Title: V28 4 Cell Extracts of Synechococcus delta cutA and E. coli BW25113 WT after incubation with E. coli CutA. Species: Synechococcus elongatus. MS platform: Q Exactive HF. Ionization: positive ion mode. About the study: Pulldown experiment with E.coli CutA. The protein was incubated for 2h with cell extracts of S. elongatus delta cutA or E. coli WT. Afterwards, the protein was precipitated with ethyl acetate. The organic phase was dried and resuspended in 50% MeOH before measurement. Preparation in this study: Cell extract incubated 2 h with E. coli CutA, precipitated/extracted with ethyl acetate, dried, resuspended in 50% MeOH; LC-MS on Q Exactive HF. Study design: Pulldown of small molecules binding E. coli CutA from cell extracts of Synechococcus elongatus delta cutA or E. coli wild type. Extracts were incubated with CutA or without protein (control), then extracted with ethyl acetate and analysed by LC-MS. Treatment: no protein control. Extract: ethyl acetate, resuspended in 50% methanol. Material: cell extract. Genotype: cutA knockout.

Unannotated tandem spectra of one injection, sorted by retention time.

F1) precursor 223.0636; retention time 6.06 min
mzs = [195.1427, 195.1665, 218.9051, 223.0634]
intensities = [20, 19, 100, 57]

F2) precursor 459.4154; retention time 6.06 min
mzs = [57.0706, 59.1739, 74.0970, 89.6592, 101.1427, 119.0029, 135.3199, 219.3537, 219.3785, 254.6202]
intensities = [11, 5, 100, 5, 5, 5, 5, 13, 14, 6]

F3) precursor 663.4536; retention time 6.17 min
mzs = [57.0706, 327.0775, 383.1403, 439.2032, 495.2655, 551.3276, 607.3918]
intensities = [26, 39, 52, 69, 100, 41, 8]

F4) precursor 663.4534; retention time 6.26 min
mzs = [55.0282, 57.0706, 327.0782, 383.1406, 439.2031, 495.2658, 551.3290, 607.3889]
intensities = [4, 23, 34, 47, 61, 100, 34, 8]

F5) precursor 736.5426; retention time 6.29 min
mzs = [57.0705, 74.0970, 383.1408, 439.2027, 495.2661, 551.3275]
intensities = [14, 100, 5, 7, 11, 5]

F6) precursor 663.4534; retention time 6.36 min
mzs = [57.0706, 89.8739, 90.9100, 144.1826, 327.0766, 383.1413, 439.2023, 495.2655, 551.3250, 598.6863, 607.3833]
intensities = [27, 5, 5, 5, 27, 44, 62, 100, 23, 6, 8]

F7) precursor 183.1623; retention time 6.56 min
mzs = [56.9430, 57.0706, 72.9378, 74.0970, 90.9481, 113.9640, 116.0709, 131.9741, 159.9693]
intensities = [6, 8, 10, 100, 5, 57, 4, 30, 16]

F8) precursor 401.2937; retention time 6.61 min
mzs = [74.0970, 183.1626, 393.4085]
intensities = [100, 12, 4]

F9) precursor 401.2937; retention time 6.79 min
mzs = [74.0970, 147.9169, 175.8446, 183.1623, 303.3262, 308.3221, 370.2133]
intensities = [100, 4, 5, 15, 6, 4, 5]

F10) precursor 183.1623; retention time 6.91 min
mzs = [56.9428, 57.0706, 72.9378, 74.0970, 113.9641, 116.0704, 131.9745, 141.9588, 155.9753, 159.9694]
intensities = [7, 9, 17, 100, 71, 7, 51, 9, 6, 11]

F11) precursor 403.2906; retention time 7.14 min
mzs = [74.0971, 152.0052, 183.1626, 311.9844]
intensities = [100, 5, 10, 5]

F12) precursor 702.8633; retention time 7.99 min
mzs = [90.9771, 158.9640, 226.9514, 303.3185, 362.9248]
intensities = [74, 62, 100, 4, 5]

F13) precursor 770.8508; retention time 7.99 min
mzs = [90.9771, 158.9641, 226.9514, 294.9378, 303.3315, 362.9255]
intensities = [64, 57, 100, 6, 4, 9]

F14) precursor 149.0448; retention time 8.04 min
mzs = [73.0473, 91.0581, 121.0283, 126.8731, 149.0441]
intensities = [35, 100, 51, 31, 47]

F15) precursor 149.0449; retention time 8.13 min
mzs = [60.0651, 61.0424, 73.0473, 75.0265, 91.0578, 93.0368, 121.0285, 149.0444]
intensities = [18, 20, 53, 26, 100, 41, 30, 55]

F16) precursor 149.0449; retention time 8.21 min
mzs = [73.0474, 75.0266, 91.0579, 93.0368, 93.0935, 96.0308, 121.0285, 121.9658, 134.1703, 149.0445]
intensities = [38, 28, 100, 35, 16, 14, 25, 15, 18, 63]

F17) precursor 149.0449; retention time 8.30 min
mzs = [71.8928, 73.0473, 75.0269, 86.8640, 91.0577, 93.0368, 115.9699, 121.0286, 131.0482, 149.0446]
intensities = [14, 34, 16, 15, 100, 52, 17, 27, 18, 61]

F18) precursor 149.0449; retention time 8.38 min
mzs = [73.0473, 75.0265, 78.8799, 91.0576, 93.0367, 107.9063, 113.9639, 115.9699, 117.1433, 121.0282, 121.9660, 149.0445]
intensities = [43, 32, 14, 100, 59, 15, 18, 39, 20, 28, 16, 89]

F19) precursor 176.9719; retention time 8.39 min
mzs = [55.9350, 56.9654, 58.0657, 59.0498, 74.9761, 100.9914, 119.0017, 128.9507, 131.0018, 146.9610, 149.0121, 153.9370, 154.0288, 167.0229]
intensities = [4, 34, 8, 12, 4, 7, 4, 7, 25, 8, 100, 4, 38, 40]

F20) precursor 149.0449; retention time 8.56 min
mzs = [73.0475, 75.0267, 79.9493, 91.0578, 93.0368, 107.9063, 113.9644, 115.9702, 121.0287, 122.9686, 138.9857, 143.9272, 149.0449]
intensities = [27, 26, 18, 100, 41, 17, 12, 49, 17, 15, 26, 16, 58]

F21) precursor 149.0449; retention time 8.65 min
mzs = [65.0389, 73.0472, 75.0266, 91.0579, 93.0369, 107.9054, 115.9703, 116.9665, 149.0449]
intensities = [14, 45, 23, 100, 46, 22, 53, 19, 70]

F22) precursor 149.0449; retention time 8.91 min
mzs = [65.0389, 73.0472, 75.0268, 91.0578, 93.0142, 93.0370, 115.0921, 115.9699, 121.0286, 138.9858, 149.0451]
intensities = [12, 47, 24, 100, 13, 53, 13, 50, 33, 20, 78]

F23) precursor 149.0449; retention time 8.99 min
mzs = [65.0390, 73.0475, 75.0264, 91.0580, 93.0370, 115.9705, 121.0286, 138.9858, 149.0447]
intensities = [12, 53, 23, 100, 50, 37, 30, 12, 53]

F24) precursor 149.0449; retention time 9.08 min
mzs = [73.0473, 75.0268, 83.8915, 91.0577, 93.0369, 93.0700, 115.9697, 116.9670, 121.0288, 131.0327, 138.9863, 149.0450]
intensities = [38, 32, 9, 100, 42, 9, 31, 10, 19, 10, 12, 55]

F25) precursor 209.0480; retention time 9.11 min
mzs = [123.0231, 133.0069, 135.0234, 153.0338, 161.0389, 173.0391, 185.9277, 191.0504, 203.9386]
intensities = [56, 14, 95, 49, 19, 27, 31, 18, 100]

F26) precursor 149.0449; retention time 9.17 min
mzs = [73.0472, 75.0267, 91.0579, 93.0371, 112.9215, 115.9700, 121.0291, 131.0326, 138.9856, 149.0448]
intensities = [38, 24, 100, 51, 10, 37, 17, 10, 12, 62]

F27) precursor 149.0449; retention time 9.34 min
mzs = [66.9101, 67.9456, 73.0472, 75.0266, 91.0578, 93.0368, 104.0840, 115.9702, 116.9653, 121.0286, 138.9872, 149.0449]
intensities = [9, 10, 43, 29, 100, 31, 11, 20, 11, 16, 9, 60]

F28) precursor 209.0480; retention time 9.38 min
mzs = [55.8898, 98.9210, 123.0233, 135.0233, 143.9648, 149.0373, 153.0336, 161.0393, 173.0384, 185.9284, 188.9555, 203.9384]
intensities = [10, 10, 62, 100, 13, 11, 32, 14, 36, 18, 11, 73]

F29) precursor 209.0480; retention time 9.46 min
mzs = [89.8665, 114.9705, 115.9706, 123.0234, 135.0234, 153.0340, 161.0386, 173.0392, 185.9277, 203.9379]
intensities = [9, 9, 9, 37, 100, 43, 14, 21, 8, 57]

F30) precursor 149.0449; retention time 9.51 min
mzs = [51.9087, 73.0472, 75.0267, 91.0579, 93.0374, 115.9704, 121.0286, 121.0655, 131.0324, 149.0451]
intensities = [11, 39, 25, 100, 55, 24, 30, 10, 12, 65]

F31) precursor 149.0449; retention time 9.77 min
mzs = [73.0475, 75.0269, 91.0581, 93.0372, 113.9005, 115.9704, 121.0284, 138.9857, 149.0454]
intensities = [47, 34, 100, 49, 11, 17, 25, 12, 75]

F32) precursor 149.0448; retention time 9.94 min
mzs = [56.9980, 65.0392, 73.0473, 75.0268, 91.0578, 93.0372, 121.0287, 149.0455]
intensities = [10, 15, 45, 23, 100, 46, 22, 59]

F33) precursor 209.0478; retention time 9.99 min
mzs = [50.9884, 114.9546, 209.0477]
intensities = [38, 39, 100]
